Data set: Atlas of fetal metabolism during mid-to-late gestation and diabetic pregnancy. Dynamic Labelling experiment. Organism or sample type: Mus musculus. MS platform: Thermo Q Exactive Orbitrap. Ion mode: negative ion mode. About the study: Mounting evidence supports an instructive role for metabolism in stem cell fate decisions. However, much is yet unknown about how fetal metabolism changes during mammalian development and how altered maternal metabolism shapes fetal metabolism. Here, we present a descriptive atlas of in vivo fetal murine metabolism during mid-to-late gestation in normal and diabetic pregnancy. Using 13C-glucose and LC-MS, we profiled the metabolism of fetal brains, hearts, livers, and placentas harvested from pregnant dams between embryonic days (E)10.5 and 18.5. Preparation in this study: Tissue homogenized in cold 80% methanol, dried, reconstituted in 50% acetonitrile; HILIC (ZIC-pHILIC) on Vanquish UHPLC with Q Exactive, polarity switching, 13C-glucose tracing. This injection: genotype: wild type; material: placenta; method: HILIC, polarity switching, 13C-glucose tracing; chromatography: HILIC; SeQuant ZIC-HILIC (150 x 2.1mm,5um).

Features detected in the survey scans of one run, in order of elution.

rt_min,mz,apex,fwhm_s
23.01,155.946,7.8e4,24
23.01,174.953,7.2e4,24
23.01,473.281,7.0e4,14
23.01,194.939,5.6e4,34
23.01,134.035,5.3e4,103
23.01,156.943,4.8e4,24
23.01,193.159,4.7e4,14
23.01,269.248,4.6e4,17
23.01,281.150,4.1e4,17
23.01,360.887,3.7e4,20
23.01,299.258,3.7e4,14
23.01,233.923,3.4e4,20
23.01,118.003,3.4e4,14
23.01,260.928,3.0e4,27
23.01,272.018,2.7e4,37
23.01,151.075,2.7e4,14
23.01,351.191,2.5e4,17
23.01,124.050,2.3e4,106
23.01,189.076,2.0e4,145
23.01,149.045,1.9e4,83
23.01,277.144,1.9e4,20
23.01,133.039,1.8e4,27
23.01,374.851,1.6e4,295
23.01,178.061,1.6e4,53
23.01,135.055,1.5e4,73
23.01,116.024,1.5e4,53
23.01,416.840,1.4e4,30
23.01,176.928,1.4e4,63
23.01,94.028,1.3e4,168
23.01,108.055,1.2e4,104
23.01,202.072,1.2e4,96
23.07,277.183,2.2e5,14
23.07,291.199,2.0e5,14
23.07,325.183,1.8e5,17
23.07,170.117,1.7e5,24
23.07,220.146,1.4e5,14
23.07,305.215,1.4e5,17
23.07,226.180,1.1e5,17
23.07,297.152,9.8e4,14
23.07,339.199,8.6e4,14
23.07,241.216,5.0e4,17
23.07,276.196,5.0e4,14
23.07,145.050,4.8e4,50
23.07,234.149,4.7e4,14
23.07,292.891,4.5e4,37
23.07,319.230,4.2e4,17
23.07,380.861,3.5e4,27
23.07,266.151,3.1e4,14
23.07,420.853,3.0e4,20
23.07,131.035,2.9e4,40
23.07,194.081,2.6e4,17
23.07,192.910,2.6e4,20
23.07,162.066,2.3e4,57
23.07,398.872,2.2e4,27
23.07,140.985,2.1e4,30
23.07,147.066,2.1e4,70
23.07,175.061,2.0e4,99
23.07,518.818,1.9e4,37
23.07,310.901,1.8e4,37
23.07,133.990,1.8e4,20
23.07,177.077,1.7e4,57
23.07,208.933,1.5e4,24
23.07,199.006,1.5e4,20
23.07,458.838,1.1e4,40
23.07,293.890,1.0e4,27
23.07,141.066,9.9e3,295
23.12,272.882,1.1e5,20
23.12,235.180,8.5e4,17
23.12,191.018,7.3e4,37
23.12,133.064,5.7e4,17
23.12,331.266,5.5e4,77
23.12,273.882,2.5e4,13
23.12,496.836,2.5e4,34
23.12,172.991,2.3e4,30
23.12,166.045,1.6e4,67
23.12,350.859,1.4e4,17
23.12,418.858,1.2e4,119
23.12,274.879,1.2e4,40
23.18,484.878,8.4e4,24
23.18,388.890,4.3e4,27
23.18,136.942,3.9e4,40
23.18,127.947,3.2e4,34
23.18,108.020,3.0e4,24
23.18,411.088,2.8e4,40
23.18,192.102,2.0e4,27
23.18,125.899,2.0e4,40
23.18,466.867,1.9e4,24
23.18,163.039,1.7e4,17
23.18,357.883,1.7e4,54
23.18,359.879,1.4e4,60
23.18,140.009,1.2e4,73
23.18,436.856,1.2e4,74
23.18,509.877,9.1e3,24
23.23,163.111,2.0e5,13
23.23,123.901,5.4e4,30
23.23,396.864,4.5e4,50
23.23,248.972,3.9e4,24
23.23,186.517,3.8e4,37
23.23,510.874,3.7e4,37
23.23,343.062,3.4e4,44
